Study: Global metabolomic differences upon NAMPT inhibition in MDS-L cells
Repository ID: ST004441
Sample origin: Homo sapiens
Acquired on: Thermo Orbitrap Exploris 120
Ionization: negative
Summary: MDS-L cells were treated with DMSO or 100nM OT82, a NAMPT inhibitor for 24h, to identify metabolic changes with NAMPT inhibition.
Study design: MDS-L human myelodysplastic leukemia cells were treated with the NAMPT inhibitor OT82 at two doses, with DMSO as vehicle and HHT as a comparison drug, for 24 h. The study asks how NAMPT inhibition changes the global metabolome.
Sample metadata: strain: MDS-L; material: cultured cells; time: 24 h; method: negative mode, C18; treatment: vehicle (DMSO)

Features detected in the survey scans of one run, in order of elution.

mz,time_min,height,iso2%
681.964,0.83,2.2e5,-
884.956,0.83,2.2e5,-
847.989,0.83,2.1e5,-
799.968,0.83,1.9e5,-
828.990,0.83,1.9e5,-
647.972,0.83,1.9e5,-
721.959,0.83,1.8e5,-
679.010,0.83,1.8e5,-
787.989,0.83,1.7e5,-
942.941,0.83,1.7e5,-
755.954,0.83,1.7e5,-
852.951,0.83,1.7e5,-
837.957,0.83,1.7e5,-
616.974,0.83,1.6e5,-
724.943,0.83,1.6e5,-
910.994,0.83,1.5e5,-
744.952,0.83,1.5e5,-
609.489,0.83,1.3e5,-
555.963,0.83,1.3e5,-
715.957,0.83,1.0e5,-
889.994,0.83,9.4e4,-
66.010,0.83,9.1e4,-
702.969,0.84,3.7e5,-
743.973,0.84,3.5e5,-
705.985,0.84,3.0e5,-
698.977,0.84,2.4e5,-
799.000,0.84,2.4e5,-
538.975,0.84,2.2e5,-
464.959,0.84,2.2e5,-
792.966,0.84,2.1e5,-
732.971,0.84,1.9e5,-
874.970,0.84,1.7e5,-
887.447,0.84,1.2e5,-
87.045,0.84,9.1e4,-
696.466,0.84,9.1e4,-
576.952,0.84,3.3e5,-
594.990,0.84,2.0e5,-
650.968,0.84,1.9e5,-
636.493,0.84,1.6e5,-
818.968,0.84,1.6e5,-
